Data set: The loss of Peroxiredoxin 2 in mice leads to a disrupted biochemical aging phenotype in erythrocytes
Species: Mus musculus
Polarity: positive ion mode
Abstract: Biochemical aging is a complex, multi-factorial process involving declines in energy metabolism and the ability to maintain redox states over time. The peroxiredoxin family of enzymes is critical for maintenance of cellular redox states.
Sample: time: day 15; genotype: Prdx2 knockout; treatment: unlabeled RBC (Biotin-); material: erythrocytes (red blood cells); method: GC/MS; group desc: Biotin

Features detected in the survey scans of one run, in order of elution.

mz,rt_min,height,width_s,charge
117.0,9.57,1.2e5,1,-
200.3,9.57,1.1e5,2,-
212.3,9.57,7.9e4,2,-
213.3,9.57,6.8e4,2,-
230.2,9.57,6.6e4,1,-
70.2,9.57,6.6e4,2,-
201.7,9.57,6.6e4,1,-
125.5,9.57,1.6e5,1,-
225.3,9.57,1.2e5,2,-
206.6,9.58,1.3e5,1,-
281.1,9.60,9.7e4,3,-
72.0,9.63,7.1e4,2,-
119.9,9.64,6.5e4,2,-
145.7,9.65,6.2e4,3,-
130.2,9.65,6.1e4,2,-
146.3,9.66,8.1e4,3,-
209.1,9.66,7.7e4,2,-
221.3,9.69,7.1e4,1,-
97.6,9.71,1.5e5,1,-
268.6,9.71,9.4e4,2,-
184.4,9.71,6.2e4,2,-
143.0,9.72,2.9e5,1,-
144.0,9.72,2.6e5,1,-
54.2,9.72,2.3e5,1,-
171.2,9.72,2.0e5,1,-
228.3,9.72,1.9e5,1,-
257.3,9.72,1.6e5,2,1
286.3,9.72,1.6e5,1,1
266.5,9.72,1.5e5,1,-
267.3,9.72,1.4e5,1,-
157.1,9.72,1.1e5,1,-
68.0,9.72,1.1e5,1,-
66.2,9.72,1.1e5,2,-
96.1,9.72,1.0e5,4,-
94.2,9.72,9.0e4,1,-
82.2,9.72,8.5e4,1,-
107.3,9.72,7.5e4,1,-
204.3,9.72,7.2e4,1,-
92.1,9.72,6.2e4,2,-
159.1,9.72,3.0e5,1,-
143.2,9.72,2.9e5,2,-
70.1,9.72,2.8e5,1,-
187.2,9.72,2.8e5,1,-
185.2,9.72,2.5e5,1,-
58.1,9.72,2.5e5,1,-
127.3,9.72,2.3e5,1,-
99.1,9.72,2.2e5,1,-
105.1,9.72,2.1e5,2,1
89.1,9.72,2.0e5,1,-
53.1,9.72,1.8e5,2,-
85.2,9.72,1.7e5,1,-
79.1,9.72,1.5e5,2,-
111.2,9.72,1.5e5,1,-
112.1,9.72,1.4e5,1,-
226.8,9.72,1.3e5,2,-
86.1,9.72,1.2e5,1,-
215.2,9.72,1.2e5,1,1
229.3,9.72,1.2e5,1,-
96.3,9.72,1.2e5,2,-
93.1,9.72,1.1e5,1,-
241.3,9.72,1.1e5,1,-
109.2,9.72,1.0e5,1,-
91.1,9.72,9.7e4,1,-
125.2,9.72,9.6e4,1,-
113.7,9.72,9.2e4,2,-
199.2,9.72,8.6e4,1,-
87.1,9.72,8.4e4,1,-
135.1,9.72,8.3e4,1,-
265.5,9.72,8.3e4,1,-
110.3,9.72,7.7e4,2,-
88.0,9.72,7.7e4,1,-
103.1,9.72,7.3e4,2,-
186.2,9.72,7.2e4,1,-
60.2,9.73,1.4e5,1,-
101.2,9.73,7.4e4,3,-
188.1,9.73,7.1e4,2,-
357.3,9.74,1.7e5,1,1
315.2,9.74,7.9e4,1,-
148.3,9.74,7.1e4,5,-
206.5,9.74,1.9e5,2,-
211.0,9.74,7.7e4,1,1
205.1,9.74,6.6e4,2,-
356.7,9.75,1.1e5,1,-
95.9,9.78,7.4e4,1,-
281.0,9.78,7.5e4,4,-
206.1,9.79,1.0e5,5,-
96.6,9.80,6.2e4,1,-
146.8,9.81,2.1e5,2,-
221.2,9.81,1.0e5,2,-
209.2,9.81,1.0e5,2,-
69.1,9.81,7.6e4,2,-
206.5,9.82,1.4e5,4,-
254.1,9.83,2.8e5,1,-
149.0,9.83,9.3e4,2,-
346.1,9.83,7.6e4,1,-
165.2,9.83,6.1e4,1,-
331.1,9.83,2.4e5,1,1
255.2,9.83,9.6e4,2,-
76.2,9.83,7.4e4,2,-
269.2,9.84,1.0e5,1,1
119.1,9.84,8.0e4,2,-
268.1,9.84,7.2e4,1,-
100.1,9.84,7.2e4,1,-
195.0,9.84,7.0e4,1,-
330.6,9.84,6.9e4,2,-
74.1,9.84,2.4e5,2,-
245.1,9.84,2.4e5,1,1
154.2,9.84,2.0e5,1,-
128.0,9.84,1.3e5,1,-
133.1,9.84,1.2e5,3,-
131.1,9.84,1.1e5,2,-
203.3,9.84,9.5e4,1,-
115.1,9.84,8.5e4,1,-
126.0,9.84,7.7e4,1,-
145.2,9.84,6.5e4,2,-
229.2,9.84,6.4e4,1,-
144.3,9.84,6.3e4,2,-
72.3,9.85,2.6e5,2,-
146.3,9.85,1.2e5,4,-
130.2,9.85,7.9e4,2,-
139.2,9.85,6.1e4,1,-
116.1,9.85,6.1e4,2,-
75.2,9.85,2.6e5,3,-
95.7,9.87,6.6e4,1,-
131.1,9.88,6.3e4,1,-
74.1,9.88,7.6e4,2,-
96.2,9.88,6.7e4,1,-
221.1,9.91,7.0e4,2,-
281.2,9.93,1.0e5,2,-
206.5,9.94,1.7e5,1,-
69.0,9.95,6.2e4,4,-
74.2,9.95,6.1e4,2,-
191.1,9.96,9.3e4,1,1
194.1,9.97,6.6e4,1,-
312.1,9.98,1.1e5,1,1
237.3,9.98,7.6e4,1,1
210.2,10.03,2.0e5,2,-
209.2,10.03,1.3e5,4,-
298.7,10.03,1.3e5,2,-
116.1,10.03,1.0e5,2,-
55.1,10.03,9.0e4,1,-
144.2,10.03,7.8e4,2,-
203.0,10.03,2.9e5,1,1
58.1,10.03,2.6e5,1,-
99.2,10.03,2.6e5,1,-
77.1,10.03,2.5e5,1,-
215.0,10.03,2.5e5,1,-
86.2,10.03,2.3e5,1,-
117.1,10.03,2.1e5,1,-
91.2,10.03,2.0e5,1,-
115.1,10.03,1.9e5,1,-
223.2,10.03,1.9e5,1,-
328.1,10.03,1.8e5,1,-
102.1,10.03,1.8e5,1,-
160.1,10.03,1.8e5,2,-
145.3,10.03,1.8e5,1,-
299.3,10.03,1.7e5,2,-
163.1,10.03,1.7e5,2,-
213.1,10.03,1.6e5,1,-
212.2,10.03,1.6e5,1,-
70.1,10.03,1.5e5,1,-
196.1,10.03,1.4e5,1,1
119.0,10.03,1.4e5,1,-
90.2,10.03,1.3e5,1,-
191.2,10.03,1.2e5,2,-
174.2,10.03,1.2e5,1,-
56.1,10.03,1.0e5,1,-
128.2,10.03,9.9e4,2,-
330.2,10.03,9.6e4,1,1
175.2,10.03,9.5e4,1,-
194.2,10.03,9.5e4,1,-
238.2,10.03,9.2e4,1,-
158.2,10.03,8.8e4,1,-
159.0,10.03,8.8e4,1,-
329.2,10.03,8.7e4,1,-
63.3,10.03,8.5e4,1,-
129.1,10.03,8.5e4,1,-
240.0,10.03,8.2e4,1,-
222.2,10.03,8.1e4,1,-
93.1,10.03,7.9e4,1,-
96.1,10.03,7.6e4,2,-
176.4,10.03,7.5e4,2,-
171.1,10.03,7.3e4,1,-
85.1,10.03,7.1e4,1,-
239.0,10.03,7.1e4,1,-
283.2,10.03,6.7e4,1,1
60.1,10.03,6.6e4,2,-
164.1,10.03,6.4e4,1,-
89.1,10.04,3.0e5,1,-
211.2,10.04,2.9e5,2,-
57.1,10.04,1.4e5,1,-
61.1,10.04,8.4e4,1,-
65.3,10.04,8.0e4,1,-
98.1,10.04,7.0e4,2,-
193.2,10.04,6.6e4,1,-
138.1,10.04,6.5e4,2,-
66.0,10.04,6.3e4,2,-
206.4,10.07,1.3e5,1,-
280.1,10.07,8.7e4,2,-
265.2,10.07,2.4e5,1,1
